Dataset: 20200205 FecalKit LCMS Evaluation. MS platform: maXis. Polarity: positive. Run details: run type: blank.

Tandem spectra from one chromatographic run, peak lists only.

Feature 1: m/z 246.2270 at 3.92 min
113.0334|7.4 / 124.0596|18.3 / 130.9816|7.1 / 141.0475|7.4 / 152.9960|8.3
155.0203|7.6 / 165.8870|6.2 / 172.8988|8.9 / 188.9929|7.8 / 190.1193|10.3
191.9926|11.2 / 192.9680|9.1 / 201.0453|6.2 / 202.9837|10.3 / 212.0865|8.0
212.9551|9.1 / 214.9784|10.7 / 223.9062|6.7 / 224.8079|7.4 / 227.1828|10.0
240.8959|6.2 / 246.2271|100.0

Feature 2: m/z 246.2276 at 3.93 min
84.9289|9.5 / 101.0347|4.0 / 106.0570|8.9 / 110.9473|3.9 / 112.9625|4.0
121.0744|4.6 / 124.0603|18.8 / 158.8820|5.6 / 162.9489|4.6 / 163.0968|5.0
171.9807|4.7 / 173.0332|5.3 / 186.0469|4.2 / 189.0898|8.2 / 207.0861|4.7
224.0774|4.9 / 224.9054|3.9 / 227.1653|7.3 / 228.1003|3.9 / 228.2184|6.6
242.0192|3.9 / 246.2280|100.0

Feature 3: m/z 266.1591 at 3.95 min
97.0350|6.1 / 113.0330|6.7 / 123.0574|9.0 / 123.0886|5.8 / 143.0034|7.9
155.0468|6.5 / 155.0890|8.1 / 156.9636|6.7 / 167.0436|7.4 / 177.0620|6.7
177.9372|6.5 / 184.9205|11.0 / 188.1054|9.4 / 195.8962|9.4 / 201.0605|9.0
210.9102|10.1 / 217.0686|10.3 / 234.9212|6.1 / 239.9119|6.5 / 244.9514|6.7
261.0053|7.6 / 266.1593|100.0

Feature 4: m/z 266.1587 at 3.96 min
84.9304|13.6 / 97.0412|8.9 / 149.0023|8.9 / 161.0724|11.4 / 162.9818|14.2
199.8560|10.5 / 203.8737|12.0 / 205.0620|11.4 / 205.1461|10.5 / 206.0880|9.3
209.0650|9.3 / 212.8498|9.9 / 223.1304|10.5 / 225.9628|15.7 / 227.0246|10.8
228.0719|9.3 / 248.0563|10.5 / 253.8990|12.7 / 258.8655|11.1 / 259.9236|8.9
264.1891|13.0 / 266.1593|100.0

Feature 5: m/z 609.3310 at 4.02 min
137.0386|80.0 / 165.0374|100.0 / 177.0924|53.8 / 230.8268|53.8 / 252.8503|64.6
318.9174|60.0 / 357.0184|60.0 / 360.0920|60.0 / 394.8007|61.5 / 410.3777|60.0
412.8632|69.3 / 457.3158|55.4 / 478.4759|53.8 / 479.8141|60.0 / 493.9278|72.3
494.2690|56.9 / 498.2080|55.4 / 539.0234|64.6 / 562.5851|86.2 / 564.0599|75.4
596.7296|80.0 / 607.3196|60.0

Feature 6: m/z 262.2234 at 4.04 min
88.0471|16.7 / 99.0118|21.2 / 99.9576|19.2 / 101.0303|14.2 / 135.0881|14.2
143.9663|17.9 / 173.0779|20.4 / 174.0039|15.4 / 184.9648|17.9 / 203.0063|14.2
204.9774|15.8 / 215.0491|21.2 / 220.8411|19.6 / 223.0343|29.6 / 228.0421|16.2
229.0515|20.0 / 238.9065|15.4 / 240.8747|19.6 / 244.2115|14.2 / 245.1021|18.3
258.9100|16.2 / 262.2236|100.0

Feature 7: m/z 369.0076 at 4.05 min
109.0692|64.5 / 156.9992|58.1 / 163.0141|53.2 / 184.1879|75.8 / 188.8961|56.4
195.0466|59.7 / 209.0004|70.9 / 223.1165|53.2 / 255.0464|56.4 / 258.8074|54.8
268.8299|58.1 / 268.9101|64.5 / 268.9453|82.3 / 292.9589|61.3 / 309.1536|100.0
320.9407|72.6 / 333.8599|54.8 / 338.9997|91.9 / 345.0759|61.3 / 354.2108|53.2
362.9414|61.3 / 367.1991|80.7

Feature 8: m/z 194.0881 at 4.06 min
84.9267|43.3 / 93.0392|53.8 / 117.0661|50.8 / 120.9700|40.3 / 123.0584|46.3
125.0334|41.8 / 130.9781|100.0 / 132.9931|55.2 / 135.0207|53.8 / 143.9733|37.3
155.9487|34.3 / 170.9470|86.6

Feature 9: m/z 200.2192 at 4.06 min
84.9265|4.7 / 106.9655|5.1 / 110.9843|6.4 / 111.9581|5.3 / 116.1141|5.7
116.9534|4.4 / 117.9263|11.6 / 120.0634|5.5 / 124.9416|11.6 / 125.9445|7.4
126.0371|8.1 / 128.9286|5.5 / 134.9405|7.0 / 137.0704|6.4 / 137.9390|4.9
137.9644|6.1 / 150.0399|4.5 / 156.1207|6.1 / 158.9464|11.6 / 167.9625|6.1
200.2173|100.0

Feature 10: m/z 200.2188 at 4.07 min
84.9310|11.8 / 113.9365|5.0 / 118.9096|5.0 / 126.0018|5.4 / 128.9272|5.9
132.0032|4.8 / 137.9367|3.9 / 140.0470|5.4 / 141.9267|5.0 / 158.9434|18.6
167.0198|9.3 / 169.9490|5.4 / 176.9705|6.6 / 177.9571|15.4 / 177.9860|7.2
178.9424|7.9 / 181.1002|7.9 / 182.9481|6.6 / 189.0492|7.5 / 189.9496|7.7
193.0087|3.2 / 200.2195|100.0

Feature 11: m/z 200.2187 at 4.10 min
86.9225|5.6 / 95.0549|6.0 / 112.9617|7.2 / 114.9433|3.9 / 116.1165|11.0
117.0464|6.3 / 117.9293|8.3 / 123.0877|4.8 / 128.9352|7.8 / 133.9424|4.7
139.0517|10.8 / 140.9403|4.1 / 145.0834|3.9 / 146.9490|5.1 / 148.9900|5.6
155.9607|5.1 / 159.9450|8.1 / 159.9631|6.9 / 176.9358|4.1 / 177.9558|5.1
197.0286|8.7 / 200.2181|100.0

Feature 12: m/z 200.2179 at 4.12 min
106.9624|5.1 / 111.0148|6.4 / 117.9271|17.0 / 122.9235|4.8 / 127.0121|4.0
128.9269|11.7 / 137.0469|5.5 / 141.0305|5.6 / 146.9398|6.4 / 149.9614|5.6
154.9799|7.7 / 155.0824|4.8 / 155.9530|9.2 / 159.0314|8.8 / 164.1308|3.5
176.9644|6.1 / 177.9475|8.4 / 181.9657|11.4 / 190.9998|6.1 / 192.9034|5.6
194.9725|4.7 / 200.2185|100.0

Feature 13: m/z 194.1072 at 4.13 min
83.0570|14.6 / 84.9278|29.3 / 98.9531|19.0 / 99.9596|35.1 / 117.9714|17.6
130.9817|19.5 / 135.0189|100.0 / 135.0545|21.5 / 136.9036|9.8 / 148.8780|16.1
150.0760|18.5 / 151.9599|18.5 / 152.9198|29.7 / 152.9510|11.7 / 165.0021|15.1
169.9834|19.5 / 170.0657|23.9 / 172.0155|15.1 / 172.9182|18.5 / 178.9642|17.6
179.0142|22.4

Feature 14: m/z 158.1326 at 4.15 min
90.9194|3.1 / 90.9483|3.7 / 102.0648|10.4 / 115.9344|2.2 / 116.0824|9.4
116.9470|2.8 / 126.9274|2.8 / 130.9769|3.6 / 131.0632|3.1 / 133.9443|4.6
155.9506|2.9 / 158.1320|100.0

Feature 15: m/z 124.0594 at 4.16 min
84.9292|5.0 / 100.9142|8.6 / 113.9359|15.9 / 113.9660|5.8 / 114.9405|10.5
115.9174|5.3 / 124.0615|100.0

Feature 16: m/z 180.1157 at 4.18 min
95.0567|7.7 / 103.9780|3.8 / 111.0875|6.1 / 123.0145|14.9 / 139.9598|5.3
140.9384|21.2 / 141.9348|6.6 / 145.0360|5.4 / 154.9781|3.8 / 157.9512|6.2
158.9476|12.2 / 159.0246|7.4 / 160.9490|9.4 / 163.0925|4.4 / 163.1109|4.9
163.1305|6.1 / 174.8048|5.3 / 176.9579|4.3 / 176.9860|5.7 / 180.1154|100.0

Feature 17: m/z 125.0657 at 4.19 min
84.9284|100.0 / 107.0216|15.0 / 114.9483|5.3 / 120.1014|8.7 / 125.0640|48.0

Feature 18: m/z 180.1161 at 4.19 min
84.9272|5.5 / 107.0592|10.0 / 116.9072|9.9 / 121.9733|6.2 / 136.9088|7.4
138.0289|5.5 / 138.9378|5.9 / 138.9603|11.2 / 144.0411|6.6 / 150.0377|6.6
157.9493|6.4 / 157.9997|8.0 / 163.0269|8.7 / 163.1242|5.7 / 165.0476|6.8
170.9429|5.9 / 174.9671|6.2 / 180.1178|100.0

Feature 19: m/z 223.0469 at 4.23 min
85.0700|5.7 / 132.8795|5.8 / 140.9371|11.5 / 158.0276|6.7 / 158.9703|8.6
166.9805|6.8 / 176.9556|5.7 / 179.9691|8.4 / 180.9855|6.7 / 182.9439|5.1
188.9483|5.3 / 190.9802|16.3 / 192.8537|6.2 / 199.9810|19.2 / 200.9645|7.2
203.0431|8.7 / 205.0689|8.1 / 207.0142|89.9 / 208.0134|14.4 / 208.9919|18.7
218.7709|5.7 / 223.0492|100.0

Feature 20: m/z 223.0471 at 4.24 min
84.9303|9.3 / 118.9758|4.5 / 134.0125|4.4 / 137.9405|4.7 / 140.9973|5.6
141.9312|5.5 / 148.0535|4.5 / 166.8431|4.8 / 179.1003|5.8 / 182.9575|7.0
187.9828|5.6 / 189.9465|6.0 / 190.9827|21.1 / 191.9850|14.3 / 199.9765|15.4
207.0155|50.1 / 207.0896|4.3 / 208.0127|11.2 / 208.9934|5.3 / 209.9922|6.1
218.9053|4.4 / 223.0467|100.0

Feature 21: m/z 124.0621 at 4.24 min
83.0278|15.3 / 101.9821|5.2 / 113.9386|17.9 / 124.0609|100.0

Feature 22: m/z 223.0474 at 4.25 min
84.9287|16.6 / 96.9409|10.4 / 115.0510|8.3 / 123.0558|8.7 / 130.0020|9.9
130.9766|9.9 / 167.0536|9.2 / 167.9794|10.6 / 176.9657|8.5 / 178.9232|8.5
179.0808|8.7 / 182.9312|17.0 / 183.0517|14.2 / 187.0915|9.2 / 190.9821|20.3
198.9705|9.7 / 199.0182|10.4 / 199.9757|22.7 / 200.0061|11.3 / 207.0111|48.7
208.0108|14.4 / 223.0484|100.0

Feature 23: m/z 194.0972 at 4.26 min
84.9293|10.7 / 99.9579|17.6 / 110.9508|9.7 / 120.9351|9.2 / 125.9359|8.9
132.0604|12.2 / 135.0175|24.7 / 136.0229|22.4 / 137.0745|12.2 / 137.9408|7.9
138.9909|12.5 / 141.9569|8.4 / 144.0421|15.3 / 152.0206|8.9 / 152.9057|10.7
152.9336|8.2 / 163.0004|8.9 / 169.9664|13.5 / 170.0354|10.7 / 172.0555|12.5
175.0440|11.5 / 194.1002|100.0

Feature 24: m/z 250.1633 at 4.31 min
84.9166|12.2 / 99.0139|5.7 / 111.0513|7.5 / 133.9447|7.5 / 137.0326|9.7
152.8651|6.2 / 177.9339|5.7 / 186.9423|8.5 / 190.0010|7.3 / 192.9270|9.0
199.0799|11.0 / 208.0486|10.2 / 208.0911|9.3 / 208.9317|16.0 / 217.0033|7.3
220.0903|12.0 / 223.8537|6.5 / 229.8627|12.7 / 229.9397|11.5 / 234.8715|9.0
234.8975|9.7 / 250.1643|100.0

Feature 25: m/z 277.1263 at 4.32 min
99.9612|8.5 / 145.0289|7.6 / 149.0005|7.2 / 156.9413|7.2 / 182.8811|7.0
188.0171|9.3 / 195.0819|8.5 / 198.9470|7.0 / 208.8735|6.8 / 220.8993|13.6
225.8657|7.6 / 230.9460|9.5 / 237.0613|7.4 / 243.1318|7.4 / 247.9863|7.6
254.9209|8.1 / 257.0830|8.1 / 259.0156|7.0 / 264.0466|7.0 / 274.0428|7.4
275.2166|8.7 / 277.1275|100.0

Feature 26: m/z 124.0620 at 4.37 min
79.0244|4.0 / 81.9047|3.1 / 82.9059|3.5 / 82.9499|4.1 / 84.9152|3.4
84.9314|3.9 / 102.9392|1.7 / 109.9151|4.0 / 113.9376|2.8 / 115.9164|2.5
116.9456|2.0 / 124.0609|100.0

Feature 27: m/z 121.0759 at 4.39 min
78.9398|23.7 / 78.9573|41.2 / 80.9077|40.2 / 84.9296|49.5 / 95.9249|21.7
96.9638|34.0 / 98.9190|34.0 / 102.0616|44.3 / 112.9390|100.0 / 121.0732|30.9

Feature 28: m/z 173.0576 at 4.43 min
80.9624|6.9 / 87.9839|19.6 / 90.8782|13.0 / 90.9489|9.9 / 93.0376|9.9
111.9417|8.3 / 112.9645|5.2 / 127.0807|10.5 / 130.9075|18.5 / 130.9400|9.1
131.9038|34.8 / 131.9786|100.0 / 143.9732|12.2 / 147.9609|9.9 / 148.9297|10.8
149.9185|22.4 / 149.9914|51.7 / 150.9969|12.7 / 156.0515|12.4 / 160.0625|18.0
168.0070|9.4 / 173.0580|64.1

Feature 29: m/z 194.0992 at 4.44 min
99.9553|4.0 / 107.0565|3.9 / 112.9628|4.2 / 130.9760|12.5 / 134.0494|5.9
135.0212|18.3 / 135.0964|6.4 / 140.9958|5.8 / 146.9722|2.8 / 152.9468|2.9
153.9247|2.2 / 154.9462|6.4 / 156.9510|4.2 / 156.9682|4.7 / 161.0284|4.7
164.0043|4.9 / 165.9099|4.8 / 167.0883|5.6 / 171.0093|2.8 / 187.9387|3.4
194.0998|100.0

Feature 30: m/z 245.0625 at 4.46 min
115.0138|11.6 / 123.0912|11.2 / 124.0596|21.4 / 134.8746|11.2 / 137.8781|10.9
140.9343|14.5 / 157.9923|10.6 / 160.1202|13.5 / 165.1004|12.5 / 172.9958|11.6
192.0194|11.2 / 192.8891|10.2 / 202.0892|12.9 / 205.0779|9.2 / 211.9902|10.2
218.8623|9.9 / 222.8805|13.2 / 226.1653|15.8 / 226.2014|13.5 / 232.0015|13.9
240.9227|11.2 / 245.0613|100.0

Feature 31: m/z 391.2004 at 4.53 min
113.0351|12.8 / 120.9517|13.9 / 137.0802|13.9 / 138.9838|12.5 / 166.9918|12.8
182.0245|13.2 / 222.8762|15.3 / 226.0328|14.2 / 244.0414|16.7 / 278.0585|12.8
280.9207|13.2 / 291.9536|12.8 / 324.8788|13.5 / 326.9334|17.1 / 328.9369|14.2
331.8910|17.4 / 341.0174|13.9 / 348.9973|34.2 / 357.9927|15.3 / 365.3152|14.2
371.1101|13.2 / 391.2009|100.0

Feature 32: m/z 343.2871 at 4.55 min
76.9738|19.9 / 147.0828|10.9 / 170.8656|10.9 / 170.9705|12.2 / 178.8441|12.8
186.9032|14.3 / 195.0790|12.8 / 199.9944|12.2 / 202.9239|12.2 / 204.9391|10.3
209.0632|17.4 / 211.0809|11.5 / 215.0387|13.4 / 240.2184|100.0 / 241.2206|38.6
249.9925|11.8 / 316.7618|10.0 / 318.0747|10.3 / 319.1463|16.5 / 326.2403|10.0
333.7738|10.3 / 343.2876|18.4

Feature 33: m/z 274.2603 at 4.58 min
99.9547|7.0 / 106.0611|5.7 / 130.9346|5.2 / 136.0254|6.0 / 162.8746|5.5
169.0670|5.1 / 171.9736|9.8 / 172.0266|5.7 / 176.9881|5.4 / 179.0880|5.5
185.0304|5.4 / 204.9308|5.9 / 205.0946|7.3 / 206.8707|6.0 / 211.9666|6.7
213.9693|7.3 / 226.1213|6.9 / 229.1065|7.3 / 229.9510|6.0 / 242.9170|5.2
244.8710|5.2 / 274.2619|100.0

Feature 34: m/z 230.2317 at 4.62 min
90.9474|5.8 / 96.9098|7.3 / 129.9604|9.2 / 134.9980|5.8 / 135.9220|5.6
148.0613|5.6 / 159.8816|10.1 / 164.9926|11.2 / 172.9537|5.6 / 174.8759|8.6
178.1004|7.1 / 179.9945|8.4 / 181.0322|6.9 / 187.0182|7.3 / 201.0411|9.2
202.8808|7.1 / 203.0064|6.0 / 209.0466|9.7 / 212.0162|7.1 / 212.2207|7.1
227.8734|8.6 / 230.2310|100.0

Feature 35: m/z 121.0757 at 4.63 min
76.9918|51.5 / 78.9529|37.9 / 80.9092|100.0 / 83.9852|57.6 / 84.9268|50.0
96.9639|51.5 / 108.9192|47.0 / 112.9422|47.0

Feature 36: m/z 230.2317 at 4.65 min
98.9580|11.3 / 102.9442|14.5 / 110.0712|8.5 / 135.0157|13.0 / 162.8762|9.0
163.0218|14.5 / 174.9855|10.5 / 180.8775|8.5 / 184.0133|9.5 / 185.0300|10.3
186.9574|8.5 / 192.9454|10.0 / 194.9744|6.8 / 195.1199|8.0 / 211.1014|8.0
212.2253|12.3 / 213.2256|6.5 / 215.0367|8.5 / 230.2323|100.0

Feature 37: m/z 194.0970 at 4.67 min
99.0509|7.5 / 99.9583|6.3 / 107.0200|5.8 / 111.0562|5.9 / 113.9593|4.6
135.0218|31.3 / 135.9785|6.8 / 151.9652|4.2 / 153.9129|4.7 / 154.9303|4.9
156.9840|5.4 / 163.0046|7.0 / 164.0697|6.6 / 164.9650|5.8 / 167.1176|6.8
171.0753|7.5 / 173.0346|9.3 / 175.0230|6.1 / 176.9071|7.0 / 178.9732|5.8
181.9752|5.8 / 194.0978|100.0

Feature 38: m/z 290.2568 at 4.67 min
84.9286|9.1 / 111.9779|9.1 / 138.9848|8.8 / 173.9278|11.6 / 192.8599|11.6
199.0074|9.6 / 200.9034|10.5 / 206.9771|9.9 / 210.0302|14.5 / 219.9314|13.9
227.8900|12.5 / 232.0093|11.9 / 232.9039|9.4 / 242.2313|21.3 / 243.2351|19.5
245.2327|9.9 / 248.9372|9.1 / 260.1199|9.6 / 277.0516|13.3 / 285.0316|13.6
286.2053|10.8 / 290.2566|100.0

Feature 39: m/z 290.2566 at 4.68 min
90.9491|11.0 / 121.9857|9.1 / 125.0315|9.1 / 128.9818|8.8 / 137.0679|13.4
168.8468|7.9 / 170.0355|9.8 / 184.9320|7.9 / 194.1683|7.9 / 199.8874|10.0
213.8673|10.5 / 214.8539|7.9 / 220.9225|9.1 / 225.9367|8.1 / 230.0249|9.1
237.9947|11.7 / 241.9167|8.4 / 242.2344|41.3 / 243.2304|7.6 / 245.0254|7.6
266.8821|7.9 / 290.2563|100.0

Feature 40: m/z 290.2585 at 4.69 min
122.9782|4.4 / 123.0934|4.4 / 134.9020|5.1 / 148.9936|6.7 / 182.9403|4.7
186.9695|6.1 / 193.0609|4.6 / 197.0027|5.0 / 202.8754|5.5 / 228.0322|4.8
228.1079|5.8 / 242.2331|12.7 / 246.9143|5.7 / 248.0369|7.1 / 258.8461|5.7
261.0986|4.7 / 263.8829|4.6 / 264.1166|5.1 / 264.9345|5.4 / 270.9184|4.6
285.9285|5.4 / 290.2578|100.0

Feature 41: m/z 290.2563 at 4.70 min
88.0443|26.3 / 90.9503|11.3 / 123.0535|8.8 / 133.0292|10.4 / 138.9783|15.2
151.0448|8.6 / 162.9023|16.6 / 166.0690|11.3 / 167.1255|8.2 / 174.9404|9.1
196.9953|8.4 / 202.0451|10.2 / 209.9402|9.5 / 215.0053|7.9 / 223.0331|7.9
230.9986|9.3 / 233.9606|10.0 / 242.2288|12.9 / 245.8839|9.3 / 273.0778|7.9
276.9662|8.2 / 290.2541|100.0

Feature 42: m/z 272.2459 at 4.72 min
83.0535|7.4 / 88.0454|5.8 / 102.0637|12.3 / 113.0323|8.5 / 134.0783|8.8
140.9624|9.0 / 142.9758|9.6 / 144.9665|9.6 / 144.9921|5.2 / 155.9528|9.9
184.9890|6.8 / 200.0531|17.5 / 202.8796|8.8 / 206.9037|9.3 / 207.1092|11.2
225.0273|7.4 / 232.9240|6.6 / 236.0769|9.3 / 239.9474|8.5 / 250.8823|9.3
254.2323|100.0 / 255.2353|27.7

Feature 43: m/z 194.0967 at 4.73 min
123.0145|4.8 / 123.0544|9.1 / 130.9683|5.4 / 134.9882|9.4 / 135.0155|11.6
137.0718|9.4 / 141.9473|8.9 / 146.0585|10.2 / 149.1105|5.6 / 150.8891|9.4
151.0407|8.9 / 151.9247|7.3 / 152.0742|12.1 / 153.9238|8.3 / 160.0358|4.3
164.9620|11.3 / 166.9337|10.5 / 168.9901|8.1 / 170.9226|8.9 / 172.0305|10.5
178.9454|6.7 / 194.0986|100.0

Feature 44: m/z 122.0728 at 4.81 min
78.9526|7.8 / 84.9331|10.2 / 89.9214|7.6 / 94.9736|9.1 / 98.9217|17.1
99.9204|7.8 / 112.9427|5.8 / 113.9368|40.8 / 115.9161|7.6 / 122.0701|100.0

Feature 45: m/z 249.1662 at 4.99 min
109.0703|5.7 / 124.0592|7.5 / 132.8697|5.1 / 133.9425|6.0 / 135.9746|5.1
138.0235|6.3 / 138.9808|5.1 / 139.0537|5.8 / 166.9051|5.7 / 170.8383|5.8
178.8703|4.8 / 182.1080|5.4 / 191.0470|5.7 / 205.9476|7.2 / 209.0168|5.8
212.9938|5.4 / 213.1004|5.8 / 216.9062|5.1 / 227.9377|6.4 / 234.8287|5.4
238.9287|5.8 / 249.1688|100.0

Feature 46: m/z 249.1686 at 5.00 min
109.0744|5.3 / 110.9842|7.4 / 124.0562|5.8 / 147.0914|5.9 / 165.0909|5.8
166.9186|5.1 / 171.0983|5.1 / 178.0568|5.1 / 184.9368|7.9 / 184.9669|5.0
192.9850|8.2 / 193.9012|5.9 / 196.0044|7.4 / 201.9727|9.6 / 203.0043|10.4
207.1274|5.0 / 209.9271|5.4 / 219.9357|4.6 / 228.9216|4.6 / 239.0206|5.9
244.9156|6.7 / 249.1682|100.0

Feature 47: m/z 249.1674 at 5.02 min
81.9819|7.2 / 98.9546|5.6 / 124.0640|6.7 / 128.0446|6.3 / 149.9152|5.8
152.9976|9.4 / 163.0575|6.7 / 189.9361|12.1 / 191.1566|7.2 / 192.8710|4.9
202.9785|5.2 / 204.0885|9.4 / 208.8348|6.5 / 225.0337|7.9 / 237.2613|7.9
249.1690|100.0

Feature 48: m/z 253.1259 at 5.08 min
115.0144|11.0 / 133.0679|8.0 / 137.0246|8.3 / 137.0391|8.9 / 140.0493|6.9
161.1151|8.0 / 179.0826|7.6 / 185.1093|7.3 / 193.0775|11.9 / 193.9871|8.0
194.0650|9.6 / 194.8405|8.0 / 195.0785|8.9 / 202.9274|7.3 / 202.9514|10.8
208.9684|10.8 / 217.0858|13.3 / 227.1840|10.1 / 230.0950|8.0 / 235.0832|7.6
247.9849|8.5 / 253.1249|100.0

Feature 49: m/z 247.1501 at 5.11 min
123.0515|5.6 / 124.0626|100.0 / 125.0623|11.9 / 132.8553|12.1 / 132.9371|7.3
143.9129|5.9 / 153.0003|12.4 / 156.0718|6.8 / 163.0548|5.4 / 166.9781|8.5
174.9874|11.3 / 176.1023|12.7 / 184.9902|8.8 / 185.8635|9.9 / 192.8659|8.8
202.2061|6.8 / 207.0809|19.2 / 217.0789|10.4 / 218.1064|15.5 / 221.9660|6.2
230.0781|8.8

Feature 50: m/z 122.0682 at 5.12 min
80.9105|10.8 / 81.0369|2.9 / 81.9094|1.4 / 89.9230|2.8 / 90.9176|2.8
92.8712|2.8 / 99.9190|7.4 / 105.0436|8.3 / 106.9889|3.6 / 109.9135|2.2
111.9407|3.3 / 112.9410|6.6 / 113.9355|21.8 / 115.9181|4.7 / 122.0698|100.0

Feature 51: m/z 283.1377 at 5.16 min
76.9735|8.4 / 90.9454|9.0 / 110.9942|13.5 / 112.0497|10.7 / 138.9803|10.1
139.0518|9.6 / 158.8371|8.1 / 173.0026|11.5 / 184.8909|10.1 / 196.9001|9.6
201.9756|9.3 / 203.8856|9.8 / 211.9470|12.1 / 213.9153|7.9 / 232.9553|13.5
239.1489|9.6 / 244.0587|12.1 / 254.1270|8.1 / 256.9081|11.8 / 267.1841|7.9
279.9027|14.9 / 283.1385|100.0

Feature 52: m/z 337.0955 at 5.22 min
95.0550|10.6 / 109.0746|21.5 / 125.9637|11.2 / 130.9785|12.5 / 152.0432|13.1
203.0747|11.9 / 209.0559|19.2 / 226.8913|9.6 / 235.0303|10.9 / 240.0391|12.8
253.9244|10.9 / 260.9545|14.7 / 263.1457|9.0 / 267.0846|9.0 / 284.9165|14.4
291.8796|12.8 / 295.1845|9.9 / 320.0985|11.5 / 332.9120|10.9 / 334.2972|12.5
335.2173|9.3 / 337.0970|100.0

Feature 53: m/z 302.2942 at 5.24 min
100.9771|5.5 / 101.0301|6.4 / 107.0561|5.2 / 111.0522|8.7 / 112.9657|5.9
127.0740|9.2 / 128.0880|6.6 / 130.0492|6.2 / 174.8558|7.5 / 175.8891|6.2
188.9599|5.7 / 192.8734|5.9 / 208.9661|8.3 / 213.9682|8.3 / 216.0328|6.1
232.9313|9.0 / 237.8608|6.8 / 238.8520|5.4 / 260.8866|6.8 / 268.9394|10.4
284.1263|8.5 / 302.2914|100.0

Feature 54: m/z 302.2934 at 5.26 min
84.9268|10.6 / 97.0402|9.7 / 101.0279|10.0 / 106.0579|19.4 / 115.9279|8.3
123.0559|8.9 / 135.0911|10.0 / 137.0716|10.3 / 139.9616|12.6 / 151.0495|9.1
189.1482|9.1 / 218.9143|12.9 / 231.0368|12.0 / 238.8583|9.7 / 255.8705|8.3
258.0942|11.7 / 263.0770|8.6 / 272.1245|8.6 / 284.2877|11.4 / 295.1334|8.9
295.8644|9.4 / 302.2974|100.0

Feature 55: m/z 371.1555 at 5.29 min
76.9754|11.9 / 95.0531|11.7 / 183.0872|10.3 / 212.8993|11.4 / 225.8910|12.7
228.8945|10.3 / 247.9184|11.1 / 253.0459|12.7 / 256.8968|10.6 / 257.0146|13.3
281.9630|11.9 / 282.0132|13.3 / 291.9578|11.9 / 308.9777|9.8 / 315.0041|9.6
325.1071|9.8 / 327.2299|9.6 / 337.7246|11.4 / 348.9886|12.2 / 369.1728|19.4
369.2185|12.2 / 371.1572|100.0

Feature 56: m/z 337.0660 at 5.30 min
121.0766|6.2 / 123.0503|6.0 / 140.1235|6.4 / 164.9745|6.8 / 172.9067|7.7
215.9782|6.8 / 220.7795|5.9 / 233.9590|8.2 / 251.8849|6.0 / 259.1107|6.2
265.1305|6.0 / 280.9256|5.9 / 293.1265|6.2 / 296.0279|6.0 / 300.0966|6.6
312.8785|6.2 / 313.1606|6.0 / 321.1223|6.4 / 321.1570|6.9 / 324.8619|7.3
335.2065|10.8 / 337.0659|100.0

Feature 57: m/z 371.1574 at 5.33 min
76.9725|7.4 / 103.9215|10.9 / 129.0300|24.7 / 196.8984|7.8 / 233.9073|7.4
247.0580|10.5 / 268.9581|9.1 / 279.9665|9.3 / 285.9356|9.7 / 288.9435|8.0
315.0573|8.2 / 316.9926|9.3 / 323.2159|8.2 / 328.9872|7.4 / 335.0483|8.2
339.9959|8.2 / 342.8012|8.2 / 347.1913|7.8 / 348.9943|11.1 / 350.9581|8.4
369.2821|22.0 / 371.1554|100.0

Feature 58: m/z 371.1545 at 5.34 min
138.9754|7.6 / 147.0412|8.7 / 173.0268|6.9 / 177.0638|6.8 / 181.1037|8.0
197.0971|9.4 / 259.9131|6.8 / 268.9149|7.8 / 287.0163|7.6 / 298.9093|8.5
307.9832|7.8 / 318.9368|6.8 / 331.2108|7.3 / 334.2682|9.9 / 336.0605|7.5
338.9941|7.5 / 349.0919|6.9 / 352.2137|7.6 / 360.0024|8.0 / 361.0099|7.1
369.2773|13.0 / 371.1549|100.0

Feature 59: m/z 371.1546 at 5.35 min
80.9179|14.3 / 111.0558|18.8 / 117.0419|17.7 / 129.0298|16.2 / 192.9866|17.7
201.9377|14.3 / 212.8927|15.8 / 262.1042|14.3 / 287.9071|14.7 / 312.1042|25.6
318.3800|15.8 / 327.9949|20.3 / 328.9957|15.0 / 330.9952|17.3 / 349.0029|17.3
355.2781|24.4 / 359.9980|18.8 / 361.0702|17.7 / 368.8805|14.3 / 369.1531|17.3
369.1878|21.4 / 371.1576|100.0

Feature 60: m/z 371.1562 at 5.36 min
82.9152|14.7 / 103.9983|10.2 / 129.0273|20.3 / 173.0787|9.7 / 230.8729|8.4
236.8926|10.8 / 237.0092|8.9 / 246.9025|9.3 / 266.2334|9.7 / 271.1973|10.8
276.0255|8.0 / 306.8822|9.7 / 307.1379|8.0 / 307.8402|9.1 / 317.9341|10.2
317.9800|9.9 / 321.1027|8.9 / 339.2195|8.0 / 350.0001|15.1 / 359.9972|12.3
369.2715|11.9 / 371.1564|100.0

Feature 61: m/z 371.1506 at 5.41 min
123.0567|12.5 / 125.0332|15.2 / 154.9776|16.6 / 168.8436|17.9 / 229.0085|14.2
229.1121|12.5 / 243.9003|12.5 / 247.8546|17.2 / 255.1153|18.9 / 259.1936|15.2
261.0912|12.5 / 263.0682|16.9 / 299.3687|12.8 / 313.9214|14.2 / 332.1140|12.8
334.1036|12.8 / 338.9913|16.2 / 339.6555|15.2 / 341.1587|17.2 / 348.6922|17.6
358.1082|15.9 / 371.1545|100.0

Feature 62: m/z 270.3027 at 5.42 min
94.0368|1.5 / 111.0495|1.6 / 113.0313|3.2 / 115.0489|3.0 / 119.0592|1.5
122.0320|1.6 / 123.0548|2.2 / 160.9053|1.5 / 163.0539|1.5 / 169.0283|1.5
176.9485|1.4 / 186.2052|10.3 / 190.0380|1.8 / 206.8804|1.7 / 206.9134|3.7
207.1218|2.7 / 227.9432|1.7 / 236.7961|1.3 / 240.1437|1.8 / 242.1442|1.6
255.0472|1.4 / 270.3018|100.0

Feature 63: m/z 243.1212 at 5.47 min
80.9171|4.1 / 95.0563|13.2 / 99.0167|5.8 / 114.8966|2.8 / 130.9045|4.2
139.9150|4.1 / 150.9876|4.5 / 160.9649|4.8 / 161.9645|4.0 / 168.9941|3.3
178.9367|2.8 / 183.0986|2.4 / 196.9838|4.1 / 201.1676|4.1 / 207.1121|4.5
216.9597|6.8 / 229.9227|5.5 / 238.9544|4.0 / 243.1206|100.0
